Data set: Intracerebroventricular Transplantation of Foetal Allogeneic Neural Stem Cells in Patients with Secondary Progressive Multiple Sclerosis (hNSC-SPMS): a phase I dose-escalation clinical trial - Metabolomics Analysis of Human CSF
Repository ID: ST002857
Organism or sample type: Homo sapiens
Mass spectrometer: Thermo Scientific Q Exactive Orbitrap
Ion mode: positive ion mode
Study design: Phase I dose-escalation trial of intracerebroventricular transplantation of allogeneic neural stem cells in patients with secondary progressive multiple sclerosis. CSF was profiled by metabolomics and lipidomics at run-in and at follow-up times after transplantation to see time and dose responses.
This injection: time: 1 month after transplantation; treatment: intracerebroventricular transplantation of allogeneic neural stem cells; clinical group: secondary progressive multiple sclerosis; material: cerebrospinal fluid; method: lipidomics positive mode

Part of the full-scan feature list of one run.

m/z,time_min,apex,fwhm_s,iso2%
491.0350,2.21,1.5e5,9,-
611.2395,2.21,8.3e4,10,-
301.0658,2.21,6.7e4,9,-
265.2524,2.23,1.7e5,9,-
572.1485,2.23,8.4e4,11,-
139.1226,2.23,4.7e4,17,-
725.1425,2.25,2.3e5,4,-
644.1880,2.27,1.7e5,6,-
840.1561,2.27,7.1e4,5,-
173.1285,2.27,6.2e4,80,-
238.0778,2.29,2.5e5,5,-
360.3235,2.29,1.9e5,4,-
181.0709,2.29,1.6e5,7,-
522.2043,2.29,1.4e5,5,-
239.0759,2.29,1.3e5,7,-
498.1672,2.29,1.3e5,7,-
321.3153,2.29,1.1e5,6,-
545.0799,2.29,1.1e5,7,-
163.0603,2.29,9.8e4,9,-
311.0972,2.29,8.6e4,7,-
522.1171,2.29,5.6e4,11,-
711.1448,2.31,1.0e5,5,-
379.2817,2.31,7.5e4,5,-
853.2299,2.31,7.3e4,10,-
433.0471,2.33,1.5e5,10,-
433.0839,2.33,9.2e4,10,-
342.9976,2.33,5.3e4,10,-
561.0981,2.35,2.9e5,6,-
401.0753,2.35,2.5e5,9,-
695.0945,2.35,2.4e5,10,39
462.1468,2.35,2.1e5,11,-
432.0680,2.35,2.0e5,10,-
344.9765,2.35,1.8e5,6,-
947.2341,2.35,1.8e5,6,-
567.1175,2.35,1.6e5,7,-
475.1853,2.35,1.5e5,5,-
419.3156,2.35,1.5e5,6,-
433.0653,2.35,1.4e5,7,-
419.0850,2.35,1.4e5,6,-
491.1252,2.35,1.3e5,7,-
627.1613,2.35,1.2e5,9,-
655.1028,2.35,1.2e5,6,-
488.1444,2.35,9.9e4,9,-
343.0144,2.35,9.2e4,11,-
361.0070,2.35,8.1e4,5,-
324.9861,2.35,7.4e4,12,-
328.9616,2.35,5.2e4,6,-
408.1170,2.35,5.2e4,33,-
415.3411,2.37,1.2e5,7,-
334.3102,2.39,9.0e4,10,-
610.1816,2.39,6.4e4,9,-
371.3014,2.39,5.3e4,6,-
781.1872,2.41,2.8e5,5,-
684.2570,2.41,9.1e4,9,-
341.3050,2.41,6.0e4,19,-
331.2835,2.43,4.2e4,5,-
783.1636,2.45,1.2e5,5,-
381.2971,2.45,8.4e4,5,-
583.2052,2.45,5.7e4,8,-
130.1589,2.45,3.3e4,7,-
596.2238,2.49,1.8e5,8,-
597.1142,2.49,1.1e5,27,-
589.1215,2.49,1.1e5,6,-
181.0710,2.49,7.0e4,6,-
619.0974,2.49,6.9e4,6,-
655.1664,2.49,5.6e4,9,-
507.1565,2.52,1.5e5,8,-
579.1959,2.52,1.4e5,6,-
319.2994,2.52,7.9e4,11,-
506.1053,2.52,7.4e4,9,-
448.3500,2.52,4.4e4,10,-
228.1595,2.52,3.8e4,72,-
891.2769,2.54,2.2e5,4,-
673.1961,2.54,2.2e5,6,-
651.1018,2.54,1.9e5,6,-
507.0663,2.54,1.8e5,6,-
429.2400,2.54,1.6e5,10,-
491.0346,2.54,1.5e5,8,-
581.1027,2.54,1.1e5,9,-
567.1236,2.54,9.2e4,5,-
700.2512,2.54,8.7e4,8,-
803.5424,2.54,6.7e4,6,-
563.1646,2.54,5.9e4,11,-
464.3731,2.54,5.1e4,8,-
495.2696,2.54,2.9e4,11,-
651.1443,2.56,1.5e5,6,-
772.2905,2.56,1.2e5,6,-
436.3420,2.56,1.2e5,8,-
840.1556,2.56,1.0e5,13,80
773.2916,2.56,9.9e4,6,-
261.1484,2.56,9.7e4,8,-
492.4047,2.56,7.3e4,8,-
912.1957,2.56,7.0e4,8,-
914.1955,2.56,6.6e4,5,-
259.1904,2.56,6.5e4,6,-
639.1608,2.56,6.0e4,5,-
190.0498,2.56,4.1e4,6,-
482.4054,2.56,4.1e4,141,-
693.1389,2.58,2.9e5,6,33
695.0959,2.58,1.4e5,5,-
